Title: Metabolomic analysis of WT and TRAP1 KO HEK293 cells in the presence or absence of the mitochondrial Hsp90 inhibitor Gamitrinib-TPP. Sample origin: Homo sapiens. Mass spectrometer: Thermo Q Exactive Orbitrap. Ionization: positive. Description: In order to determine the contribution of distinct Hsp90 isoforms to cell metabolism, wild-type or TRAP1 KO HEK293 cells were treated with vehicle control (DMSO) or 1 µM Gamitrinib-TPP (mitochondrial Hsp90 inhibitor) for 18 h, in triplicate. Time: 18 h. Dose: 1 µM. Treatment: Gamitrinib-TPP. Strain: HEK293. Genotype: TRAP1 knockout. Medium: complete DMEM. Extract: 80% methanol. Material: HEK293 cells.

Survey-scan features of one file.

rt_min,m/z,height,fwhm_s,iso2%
0.43,81.045,1.4e6,13,-
0.54,116.118,1.4e6,28,-
0.72,81.045,1.5e6,13,-
0.85,83.060,1.7e6,27,-
1.05,88.112,3.7e5,36,-
1.14,81.045,1.5e6,32,-
1.19,95.060,5.5e5,60,-
1.39,83.060,1.7e6,25,-
1.57,83.060,1.7e6,17,-
1.90,102.103,2.9e5,27,-
1.97,680.480,2.7e5,13,10
2.03,484.312,7.4e5,11,4
2.03,498.327,4.3e5,11,6
2.03,542.353,4.3e5,13,7
2.03,528.338,3.8e5,11,8
2.03,586.379,2.6e5,11,-
2.05,354.285,2.9e7,11,2
2.05,83.060,3.1e6,15,-
2.05,384.295,1.5e6,13,3
2.05,440.285,6.6e5,11,4
2.05,382.243,5.6e5,11,-
2.05,74.096,5.2e5,42,-
2.05,426.269,4.7e5,13,4
2.05,95.060,4.6e5,6,-
2.05,758.569,3.5e5,14,-
2.05,359.240,2.9e5,11,-
2.05,470.296,2.6e5,11,-
2.05,786.600,2.5e5,14,16
2.07,432.238,3.4e6,13,4
2.07,415.211,2.9e6,13,4
2.07,437.193,5.8e5,11,5
2.07,760.584,3.9e5,14,11
2.07,732.553,3.2e5,14,12
2.07,338.217,3.1e5,11,-
2.07,453.167,3.0e5,11,-
2.07,473.265,2.6e5,11,-
2.07,396.259,2.3e5,11,-
2.09,324.202,2.4e5,11,-
2.31,125.071,7.8e5,21,-
2.35,890.450,1.6e6,17,18
2.37,171.149,6.6e5,12,-
2.46,81.045,1.5e6,24,-
2.53,83.060,1.7e6,8,-
2.64,81.045,1.4e6,7,-
2.68,83.060,1.6e6,5,-
2.80,192.159,5.5e5,13,-
2.84,81.045,1.5e6,13,-
2.84,227.175,4.8e5,8,-
2.86,114.091,8.2e6,13,-
2.88,160.076,3.9e5,11,-
2.88,195.123,3.2e5,12,-
2.95,198.053,3.1e5,9,-
3.02,83.060,1.6e6,23,-
3.09,218.139,6.0e5,9,-
3.11,81.045,1.5e6,17,-
3.11,267.145,7.4e5,9,-
3.11,151.097,4.6e5,7,-
3.17,83.060,1.7e6,16,-
3.26,125.071,9.2e5,68,-
3.44,79.021,6.7e5,11,-
3.44,298.097,3.9e5,32,-
3.48,81.045,1.4e6,7,-
3.55,83.060,1.6e6,12,-
3.57,81.045,1.5e6,12,-
3.62,123.055,1.6e6,24,1
3.77,81.045,1.5e6,9,-
3.95,167.093,1.2e6,26,-
3.97,83.060,1.7e6,39,-
4.00,81.045,1.5e6,11,-
4.38,83.060,1.8e6,5,-
4.38,81.045,1.6e6,11,-
4.38,95.060,5.4e5,255,-
4.38,134.060,3.0e5,11,-
4.40,170.081,1.1e7,21,-
4.40,152.071,1.1e6,21,-
4.55,81.045,1.5e6,12,-
4.60,168.066,3.2e5,21,-
4.62,81.045,1.5e6,48,-
4.73,127.073,2.3e5,12,-
4.91,247.166,2.7e5,197,-
4.98,246.170,2.4e6,26,-
5.25,83.060,1.7e6,62,-
5.43,83.060,1.6e6,8,-
5.43,81.045,1.4e6,12,-
5.59,232.154,5.6e6,19,1
5.70,81.045,1.3e6,5,-
5.74,136.062,1.9e6,19,-
5.97,81.045,1.3e6,15,-
6.01,114.066,4.4e6,17,-
6.01,136.048,4.9e5,17,-
6.10,81.045,1.2e6,11,-
6.26,81.045,1.3e6,28,-
6.30,83.060,2.0e6,5,-
6.37,233.113,4.1e5,16,-
6.37,240.120,3.6e5,15,-
6.39,218.139,2.3e7,15,1
6.39,83.060,2.1e6,21,-
6.39,158.118,5.8e5,17,-
6.43,95.060,4.1e5,302,-
6.68,104.992,5.9e5,145,-
6.68,232.154,2.5e5,5,-
6.75,81.045,1.2e6,9,-
6.86,128.953,7.9e5,130,-
7.05,397.111,2.5e5,13,-
7.08,166.086,3.9e7,14,-
7.08,120.081,2.5e6,13,-
7.08,210.050,1.7e6,15,-
7.08,262.165,3.2e5,17,-
7.12,83.060,1.8e6,6,-
7.12,104.071,3.2e5,34,-
7.20,132.096,2.8e5,6,-
7.22,86.096,3.4e6,9,-
7.22,81.045,1.2e6,55,-
7.27,104.071,3.6e5,27,-
7.29,132.102,6.3e7,14,-
7.29,133.105,4.3e6,14,1
7.29,176.066,1.1e6,14,-
7.29,127.073,2.4e5,14,-
7.31,86.096,3.3e6,12,-
7.31,173.128,4.5e5,12,-
7.31,119.090,3.3e5,6,-
7.33,204.123,2.0e7,14,1
7.33,132.106,5.5e5,11,-
7.33,291.070,3.6e5,13,-
7.33,130.086,2.5e5,20,27
7.35,242.100,2.9e6,11,1
7.35,83.060,2.0e6,6,-
7.35,137.046,4.7e5,18,-
7.35,133.099,2.2e5,10,-
7.37,220.118,5.8e6,14,1
7.37,140.068,7.4e5,7,-
7.39,264.082,4.9e5,15,-
7.43,118.086,1.0e7,16,-
7.43,140.068,9.1e5,9,-
7.45,83.060,1.8e6,18,-
7.58,198.087,9.3e5,11,-
7.65,86.096,3.7e6,6,-
7.65,132.107,4.4e5,14,-
7.65,132.106,4.0e5,14,-
7.67,104.071,3.8e5,50,-
7.67,134.106,2.6e5,14,-
7.69,86.096,3.4e6,6,-
7.69,132.097,3.9e5,15,-
7.69,171.076,3.0e5,13,-
7.75,86.096,2.7e6,7,-
7.75,162.076,4.7e5,14,-
7.82,81.045,1.0e6,15,-
7.86,128.954,9.0e5,66,-
7.97,294.154,2.7e5,24,-
7.99,249.061,3.5e5,16,-
8.02,205.097,3.2e6,16,1
8.02,188.071,1.6e6,16,-
8.04,83.060,1.3e6,12,-
8.04,159.092,2.5e5,17,-
8.06,141.066,3.8e5,13,-
8.08,150.058,1.2e7,14,5
8.08,133.032,1.5e6,13,4
8.08,151.062,6.6e5,14,5
8.08,194.022,4.8e5,16,5
8.08,104.053,2.5e5,13,-
8.10,81.045,1.0e6,13,-
8.17,135.003,4.9e5,16,-
8.50,124.087,7.7e5,6,-
8.52,107.967,2.4e5,26,-
8.54,165.051,1.0e6,169,-
8.54,162.050,4.2e5,13,-
8.60,118.086,1.8e7,16,-
8.60,119.089,1.0e6,15,-
8.60,72.081,9.3e5,14,-
8.62,116.066,2.7e5,13,-
8.67,116.071,5.4e7,14,-
8.67,117.074,3.0e6,14,2
8.67,83.060,1.3e6,27,-
8.67,81.045,1.0e6,42,-
8.67,160.034,9.3e5,15,-
8.67,70.065,7.2e5,14,-
8.69,174.014,9.9e5,18,-
8.69,124.087,8.3e5,9,-
8.69,325.038,7.8e5,14,4
8.71,116.074,4.3e5,11,49
8.71,215.040,2.8e5,17,-
8.73,116.066,3.8e5,14,-
8.73,303.056,3.7e5,14,-
8.73,141.066,2.6e5,15,-
8.75,170.092,1.6e6,17,-
8.75,124.087,8.4e5,26,-
8.75,132.102,5.6e5,32,-
8.84,104.071,4.4e5,45,-
9.06,222.005,3.7e5,55,-
9.08,165.051,1.0e6,40,-
9.08,104.992,6.3e5,148,-
9.08,146.019,2.4e5,289,-
9.10,222.055,9.7e5,203,-
9.12,206.077,5.1e5,206,-
9.14,181.028,1.9e6,195,1
9.14,192.024,5.5e5,17,-
9.14,184.094,2.5e5,17,-
9.16,162.112,3.4e7,15,1
9.16,146.165,6.0e5,157,-
9.16,241.049,4.0e5,117,-
9.18,83.060,1.7e6,15,-
9.20,160.133,1.5e6,14,1
9.22,182.081,1.1e7,17,-
9.22,146.118,4.9e6,15,-
9.22,136.076,1.3e6,17,-
9.22,165.054,1.2e6,15,-
9.24,83.060,1.5e6,21,-
9.24,226.045,1.0e6,17,-
9.27,81.045,9.0e5,46,-
9.27,139.050,6.8e5,14,-
9.27,144.102,2.9e5,15,-
9.44,128.954,1.1e6,73,-
9.49,170.092,5.3e5,15,-
9.53,122.081,8.0e5,24,-
9.57,104.107,2.4e6,5,-
9.62,104.107,2.6e6,11,-
9.62,83.060,9.7e5,11,-
9.62,144.927,2.5e5,69,-
9.73,104.107,3.2e6,18,-
9.73,205.068,2.3e5,22,-
9.77,104.071,1.0e6,12,-
9.86,104.071,1.2e6,10,-
9.88,166.053,1.1e6,13,5
9.90,234.077,7.4e5,21,-
9.90,188.035,6.8e5,12,4
9.95,203.053,1.2e6,18,-
9.97,244.079,2.9e5,19,-
9.97,90.055,2.5e5,29,-
9.99,132.067,2.0e6,13,-
9.99,105.042,1.0e6,347,-
9.99,81.045,8.8e5,5,-
10.01,133.074,1.0e6,5,-
10.07,114.091,1.9e6,98,-
10.11,83.060,1.9e6,15,-
10.13,129.066,1.5e6,5,-
10.13,176.041,8.6e5,14,-
10.13,307.110,3.0e5,12,-
10.15,132.071,2.0e6,13,-
10.15,132.069,8.9e5,19,-
10.17,114.091,2.2e6,6,-
10.17,90.055,2.0e6,7,-
10.17,155.056,2.6e5,17,-
10.19,132.082,2.8e6,20,-
10.19,124.087,1.0e6,135,-
10.19,249.156,2.7e5,18,-
10.21,263.146,1.4e7,14,-
10.21,136.048,6.0e6,17,-
10.21,258.110,2.8e6,14,1
10.21,280.092,2.8e6,13,-
10.21,285.128,2.1e6,11,-
10.21,132.083,9.0e5,20,-
10.21,177.075,4.3e5,16,-
10.21,296.066,3.1e5,11,-
10.23,154.059,2.2e7,17,-
10.23,133.074,3.9e6,13,-
10.23,170.033,3.8e6,16,7
10.23,132.081,2.7e6,18,62
10.23,132.086,4.2e5,20,-
10.23,416.197,3.8e5,10,-
10.23,411.161,2.4e5,10,-
10.25,102.055,9.4e5,6,-
10.25,264.143,3.0e5,13,-
10.27,132.077,3.5e8,22,-
10.27,133.080,1.6e7,22,-
10.27,81.045,1.0e6,18,-
10.29,118.086,9.5e5,22,-
10.29,295.099,2.8e5,12,-
10.31,114.066,4.3e5,24,-
10.31,260.135,2.4e5,13,-
10.35,120.066,2.1e7,16,-
10.35,83.060,2.0e6,14,-
10.35,102.055,1.3e6,8,-
10.35,74.060,9.7e5,18,-
10.35,391.101,7.5e5,11,-
10.35,305.069,4.1e5,11,-
10.35,194.033,3.8e5,12,-
10.37,129.066,1.2e7,12,1
10.37,164.029,1.8e6,14,-
10.37,105.042,1.0e6,6,-
10.37,203.052,7.4e5,11,-
10.37,244.079,2.2e5,11,-
10.39,90.055,6.5e6,11,1
10.39,178.059,5.5e6,11,-
10.39,133.074,2.5e6,8,-
10.39,156.069,4.1e5,6,-
10.39,200.041,4.0e5,12,-
10.39,247.058,3.7e5,11,-
10.39,269.039,2.5e5,10,-
10.39,158.165,2.3e5,131,-
10.41,81.045,9.6e5,66,-
10.43,156.077,6.2e7,17,-
10.43,90.055,6.4e6,10,-
10.43,110.071,1.3e6,17,-
10.43,126.022,1.1e6,4,-
10.45,157.074,7.1e5,11,-
10.49,126.022,1.0e7,5,-
10.49,110.027,2.2e6,7,-
10.49,169.986,1.2e6,6,-
10.49,167.048,7.3e5,5,-
10.49,105.042,7.3e5,13,-
10.51,147.076,2.3e6,4,-
10.55,265.111,3.1e6,38,5
10.55,128.018,1.1e6,5,-
10.55,146.092,7.2e5,12,-
10.55,144.048,2.4e5,28,-
10.57,148.004,2.0e6,18,-
10.57,169.986,1.7e6,22,-
10.57,143.049,9.0e5,6,-
10.57,219.097,5.8e5,8,-
10.57,157.074,5.7e5,6,-
10.57,349.117,5.1e5,6,-
10.57,316.982,4.4e5,20,-
10.57,295.000,3.4e5,16,-
10.57,211.012,2.9e5,19,-
10.57,235.041,2.7e5,11,-
10.57,545.030,2.7e5,13,-
10.57,273.018,2.5e5,14,-
10.57,229.118,2.4e5,20,-
10.59,110.027,8.6e6,7,4
10.59,131.053,2.9e6,5,-
10.59,84.044,1.3e6,4,-
10.59,264.108,6.2e5,7,-
10.59,420.015,5.5e5,17,-
10.59,365.105,5.4e5,19,-
10.59,322.106,5.0e5,6,-
10.59,132.066,3.2e5,25,-
10.59,92.016,3.0e5,7,-
10.59,180.086,2.8e5,8,-
10.59,189.030,2.6e5,16,-
10.59,184.073,2.6e5,12,-
10.59,163.978,2.5e5,11,-
10.61,127.021,2.8e5,13,-
10.61,126.017,2.3e5,11,-
10.63,282.118,5.6e6,12,2
10.63,167.048,2.1e6,14,-
10.63,360.149,3.4e5,7,-
10.65,126.022,3.2e7,15,4
10.65,380.112,1.1e6,14,-
10.65,252.108,7.1e5,13,-
10.65,177.043,3.6e5,19,-
10.65,234.097,2.9e5,9,-
10.65,102.128,2.8e5,30,-
10.65,787.075,2.4e5,7,-
10.67,251.036,1.2e6,13,-
10.67,143.049,1.2e6,11,-
10.67,523.048,6.5e5,12,-
10.67,398.033,6.2e5,13,-
10.67,336.053,5.1e5,16,-
10.67,285.047,2.2e5,15,-
10.67,497.058,2.2e5,7,-
10.69,711.069,3.4e6,16,-
10.69,709.072,1.6e6,16,-
10.69,338.050,1.0e6,14,-
10.69,340.047,7.9e5,16,-
10.69,446.053,4.9e5,12,-
10.69,179.041,4.3e5,14,-
10.69,342.044,3.2e5,16,-
10.69,773.077,3.0e5,11,-
10.69,499.056,2.7e5,14,-
10.69,785.077,2.6e5,9,-
10.69,554.056,2.5e5,11,-
10.69,149.077,2.3e5,6,-
10.71,713.066,4.2e6,15,76
10.71,114.091,2.3e6,29,-
10.71,717.060,1.8e6,16,44
10.71,707.075,4.1e5,19,-
10.71,251.123,4.0e5,16,-
10.71,553.058,3.3e5,7,-
10.71,552.059,3.1e5,11,-
10.71,147.102,2.4e5,6,-
10.73,84.044,7.8e6,7,-
10.73,444.056,4.2e5,15,-
10.73,448.050,2.9e5,14,-
10.73,441.997,2.9e5,19,-
10.73,544.102,2.8e5,7,-
10.73,522.121,2.7e5,6,-
10.73,391.053,2.6e5,12,-
10.75,147.065,8.1e5,9,-
10.75,130.040,3.3e5,16,-
10.75,147.029,3.3e5,14,-
10.75,85.052,2.3e5,8,-
10.77,171.076,2.3e7,19,-
10.77,131.053,1.8e7,18,-
10.77,101.071,4.4e6,9,-
10.77,102.055,8.0e5,21,-
10.77,185.960,4.1e5,22,-
10.77,402.094,3.8e5,11,-
10.77,419.087,3.0e5,12,-
10.77,122.071,2.9e5,15,-
10.77,565.157,2.6e5,7,-
10.77,294.073,2.4e5,8,-
10.77,721.054,2.4e5,14,-
10.79,147.076,8.5e8,18,1
10.79,130.050,3.4e8,18,1
10.79,293.145,1.8e6,12,-
10.79,225.054,1.3e6,18,-
10.79,441.069,4.7e5,9,-
10.79,75.031,2.6e5,7,-
10.81,84.044,7.6e6,11,-
10.81,148.073,7.0e6,18,-
